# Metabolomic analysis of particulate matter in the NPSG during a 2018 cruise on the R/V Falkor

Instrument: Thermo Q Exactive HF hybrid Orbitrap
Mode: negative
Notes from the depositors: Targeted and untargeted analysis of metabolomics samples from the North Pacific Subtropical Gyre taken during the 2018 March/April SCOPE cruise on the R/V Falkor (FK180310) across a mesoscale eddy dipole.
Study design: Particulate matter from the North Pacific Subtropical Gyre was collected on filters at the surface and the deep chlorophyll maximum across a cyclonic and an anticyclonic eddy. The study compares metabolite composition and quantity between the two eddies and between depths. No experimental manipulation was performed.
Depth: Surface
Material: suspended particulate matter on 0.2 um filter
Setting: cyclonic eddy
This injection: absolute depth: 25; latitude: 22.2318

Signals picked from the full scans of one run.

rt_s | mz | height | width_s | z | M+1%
815 | 60.957 | 3.0e5 | 38 | - | -
815 | 61.027 | 2.8e5 | 34 | - | -
816 | 60.869 | 6.7e5 | 6 | - | -
817 | 450.791 | 1.6e5 | 5 | - | -
817 | 217.908 | 5.1e5 | 6 | - | -
817 | 227.317 | 3.2e5 | 48 | - | -
818 | 60.947 | 3.1e5 | 65 | - | -
819 | 60.957 | 2.9e5 | 9 | - | -
819 | 199.170 | 2.6e5 | 35 | - | -
819 | 120.945 | 2.2e5 | 6 | - | -
822 | 60.974 | 1.9e5 | 9 | - | -
823 | 60.870 | 5.6e5 | 6 | - | -
823 | 339.905 | 2.6e5 | 12 | - | -
823 | 249.970 | 2.2e5 | 30 | - | -
823 | 149.994 | 1.4e5 | 10 | - | -
824 | 125.899 | 2.2e5 | 11 | - | -
825 | 103.998 | 4.5e5 | 20 | - | -
825 | 97.965 | 1.9e5 | 9 | - | -
827 | 99.044 | 1.9e5 | 93 | - | -
827 | 96.910 | 1.7e5 | 10 | - | -
828 | 127.039 | 1.7e5 | 43 | - | -
829 | 130.040 | 4.4e5 | 8 | - | -
830 | 144.056 | 1.9e5 | 24 | - | -
831 | 180.942 | 4.8e5 | 7 | - | -
831 | 249.977 | 4.7e5 | 106 | - | -
831 | 346.872 | 3.0e5 | 7 | - | -
831 | 61.004 | 1.6e5 | 11 | - | -
831 | 120.945 | 1.6e5 | 8 | - | -
832 | 61.017 | 5.1e5 | 12 | - | -
832 | 176.932 | 4.7e5 | 7 | - | -
832 | 123.901 | 4.0e5 | 40 | - | -
832 | 348.870 | 2.5e5 | 8 | - | -
832 | 143.107 | 1.8e5 | 40 | - | -
835 | 254.894 | 1.8e5 | 15 | - | -
836 | 60.869 | 5.6e5 | 10 | - | -
836 | 96.714 | 2.3e5 | 9 | - | -
836 | 60.979 | 1.6e5 | 26 | - | -
836 | 103.003 | 8.4e4 | 5 | - | -
837 | 80.964 | 4.1e5 | 24 | - | -
837 | 171.067 | 3.6e5 | 18 | - | -
837 | 61.027 | 3.1e5 | 40 | - | -
837 | 84.008 | 1.8e5 | 24 | - | -
837 | 61.010 | 1.5e5 | 9 | - | -
837 | 139.050 | 1.4e5 | 5 | - | -
838 | 173.045 | 2.8e5 | 37 | - | -
838 | 149.994 | 1.3e5 | 11 | - | -
838 | 119.060 | 1.1e5 | 9 | - | -
839 | 82.029 | 5.3e5 | 15 | - | -
839 | 131.035 | 4.7e5 | 8 | - | -
839 | 118.040 | 4.5e5 | 19 | - | -
839 | 81.045 | 4.2e5 | 19 | - | -
839 | 123.055 | 4.1e5 | 6 | - | -
839 | 107.024 | 3.4e5 | 29 | - | -
839 | 124.051 | 3.0e5 | 16 | - | -
839 | 125.035 | 2.7e5 | 15 | - | -
839 | 176.997 | 1.7e5 | 10 | - | -
840 | 105.045 | 5.6e5 | 18 | - | -
840 | 122.035 | 4.8e5 | 16 | - | -
840 | 110.035 | 3.5e5 | 6 | - | -
840 | 95.024 | 3.1e5 | 16 | - | -
840 | 108.019 | 2.9e5 | 13 | - | -
840 | 111.019 | 2.2e5 | 13 | - | -
840 | 146.035 | 1.7e5 | 6 | - | -
840 | 166.061 | 1.6e5 | 8 | - | -
840 | 133.040 | 1.5e5 | 15 | - | -
840 | 113.035 | 1.3e5 | 17 | - | -
840 | 150.030 | 1.1e5 | 12 | - | -
840 | 157.015 | 1.1e5 | 24 | - | -
840 | 219.087 | 1.0e5 | 11 | - | -
841 | 88.987 | 6.4e5 | 46 | - | -
844 | 117.018 | 2.3e5 | 23 | - | -
844 | 105.959 | 1.9e5 | 14 | - | -
844 | 214.081 | 1.0e5 | 12 | - | -
844 | 138.030 | 8.7e4 | 8 | - | -
845 | 130.040 | 4.6e5 | 17 | - | -
845 | 96.911 | 2.1e5 | 33 | - | -
845 | 259.840 | 1.1e5 | 15 | - | -
845 | 123.019 | 1.0e5 | 8 | - | -
846 | 136.051 | 5.9e5 | 18 | - | -
846 | 203.093 | 1.1e5 | 14 | - | -
847 | 69.008 | 2.2e5 | 10 | - | -
847 | 116.024 | 1.7e5 | 22 | - | -
847 | 85.028 | 1.5e5 | 107 | - | -
847 | 152.046 | 1.4e5 | 20 | - | -
847 | 143.070 | 1.3e5 | 16 | - | -
847 | 108.056 | 1.1e5 | 5 | - | -
848 | 205.072 | 2.5e5 | 76 | - | -
848 | 173.008 | 2.0e5 | 9 | - | -
848 | 189.040 | 1.4e5 | 24 | - | -
848 | 103.003 | 1.1e5 | 11 | - | -
849 | 196.885 | 1.6e5 | 23 | - | -
849 | 60.869 | 3.8e5 | 11 | - | -
849 | 333.156 | 1.2e5 | 6 | - | -
850 | 147.029 | 2.5e5 | 40 | - | -
851 | 122.966 | 2.5e5 | 12 | - | -
853 | 243.124 | 1.0e5 | 26 | - | -
854 | 61.009 | 2.0e5 | 8 | - | -
855 | 135.970 | 2.4e5 | 20 | - | -
855 | 198.078 | 2.1e5 | 8 | - | -
855 | 94.913 | 2.0e5 | 65 | - | -
855 | 187.062 | 1.9e5 | 24 | - | -
855 | 149.008 | 1.3e5 | 56 | - | -
855 | 171.138 | 1.3e5 | 7 | - | -
856 | 101.023 | 1.5e5 | 18 | - | -
856 | 191.093 | 9.8e4 | 12 | - | -
857 | 191.019 | 1.6e5 | 16 | - | -
857 | 149.994 | 1.2e5 | 7 | - | -
857 | 155.070 | 8.3e4 | 15 | - | -
858 | 129.018 | 1.9e5 | 86 | - | -
858 | 61.007 | 1.6e5 | 34 | - | -
858 | 133.059 | 1.3e5 | 7 | - | -
859 | 219.175 | 3.5e5 | 381 | - | -
859 | 278.871 | 1.3e5 | 11 | - | -
859 | 99.925 | 9.3e4 | 10 | - | -
859 | 165.019 | 7.5e4 | 9 | - | -
861 | 175.024 | 1.1e5 | 23 | - | -
861 | 271.119 | 8.8e4 | 8 | - | -
864 | 65.013 | 5.1e5 | 5 | - | -
864 | 162.067 | 2.9e5 | 17 | - | -
864 | 201.077 | 2.1e5 | 46 | - | -
864 | 190.073 | 1.6e5 | 17 | - | -
864 | 150.030 | 1.5e5 | 12 | - | -
864 | 120.019 | 1.4e5 | 11 | - | -
864 | 184.062 | 1.3e5 | 28 | - | -
864 | 213.089 | 1.1e5 | 8 | - | -
864 | 358.829 | 1.1e5 | 20 | - | -
864 | 210.972 | 1.0e5 | 8 | - | -
865 | 130.040 | 5.8e5 | 8 | - | -
865 | 120.056 | 5.7e5 | 8 | - | -
865 | 273.135 | 8.9e4 | 18 | - | -
865 | 146.024 | 6.8e4 | 7 | - | -
866 | 90.009 | 4.5e5 | 6 | - | -
866 | 144.056 | 2.3e5 | 25 | - | -
866 | 119.060 | 1.6e5 | 8 | - | -
866 | 156.056 | 1.4e5 | 8 | - | -
866 | 174.067 | 9.7e4 | 8 | - | -
867 | 60.967 | 3.3e5 | 16 | - | -
867 | 61.027 | 2.7e5 | 27 | - | -
868 | 180.957 | 7.0e5 | 8 | - | -
868 | 95.951 | 6.9e5 | 5 | - | -
868 | 346.872 | 6.0e5 | 4 | - | -
868 | 238.891 | 5.1e5 | 7 | - | -
868 | 156.942 | 3.5e5 | 6 | - | -
868 | 108.019 | 2.9e5 | 7 | - | -
868 | 146.035 | 1.7e5 | 9 | - | -
868 | 110.024 | 1.0e5 | 5 | - | -
868 | 146.054 | 9.6e4 | 7 | - | -
869 | 78.918 | 2.2e5 | 41 | - | -
869 | 60.957 | 1.5e5 | 7 | - | -
869 | 103.003 | 1.2e5 | 9 | - | -
870 | 165.018 | 8.5e4 | 8 | - | -
870 | 162.078 | 5.8e4 | 8 | - | -
871 | 140.965 | 5.2e5 | 7 | - | -
871 | 242.904 | 2.0e5 | 8 | - | -
871 | 192.910 | 1.4e5 | 11 | - | -
872 | 149.994 | 1.0e5 | 11 | - | -
873 | 65.997 | 4.1e5 | 16 | - | -
873 | 135.055 | 1.8e5 | 23 | - | -
873 | 217.108 | 1.1e5 | 9 | - | -
873 | 273.135 | 7.8e4 | 11 | - | -
874 | 60.870 | 4.7e5 | 6 | - | -
875 | 69.008 | 2.0e5 | 9 | - | -
875 | 140.982 | 1.5e5 | 13 | - | -
875 | 101.034 | 1.4e5 | 41 | - | -
876 | 161.081 | 1.6e5 | 42 | - | -
877 | 96.911 | 2.1e5 | 5 | - | -
877 | 194.905 | 1.6e5 | 43 | - | -
877 | 89.023 | 1.3e5 | 14 | - | -
877 | 336.847 | 1.1e5 | 8 | - | -
877 | 138.019 | 1.1e5 | 14 | - | -
877 | 173.008 | 9.0e4 | 7 | - | -
878 | 80.916 | 3.0e5 | 98 | - | -
879 | 100.003 | 9.0e4 | 12 | - | -
879 | 278.872 | 1.5e5 | 12 | - | -
879 | 60.979 | 1.3e5 | 19 | - | -
880 | 114.935 | 2.6e5 | 13 | - | -
881 | 96.976 | 1.4e5 | 21 | - | -
881 | 146.024 | 7.7e4 | 6 | - | -
882 | 131.035 | 6.7e5 | 8 | - | -
882 | 107.024 | 6.4e5 | 5 | - | -
882 | 123.055 | 6.3e5 | 6 | - | -
882 | 134.035 | 6.1e5 | 7 | - | -
882 | 82.040 | 6.0e5 | 4 | - | -
882 | 175.062 | 5.9e5 | 6 | - | -
882 | 118.040 | 5.9e5 | 6 | - | -
882 | 121.051 | 5.9e5 | 25 | - | -
882 | 133.051 | 5.8e5 | 6 | - | -
882 | 81.045 | 5.7e5 | 21 | - | -
882 | 171.067 | 5.6e5 | 7 | - | -
882 | 150.066 | 5.6e5 | 12 | - | -
882 | 124.051 | 5.5e5 | 5 | - | -
882 | 108.019 | 5.3e5 | 7 | - | -
882 | 95.024 | 5.3e5 | 5 | - | -
882 | 110.035 | 5.3e5 | 11 | - | -
882 | 159.067 | 5.1e5 | 16 | - | -
882 | 130.040 | 5.1e5 | 10 | - | -
882 | 157.051 | 5.1e5 | 6 | - | -
882 | 93.008 | 4.8e5 | 10 | - | -
882 | 111.055 | 4.3e5 | 8 | - | -
882 | 149.046 | 4.3e5 | 4 | - | -
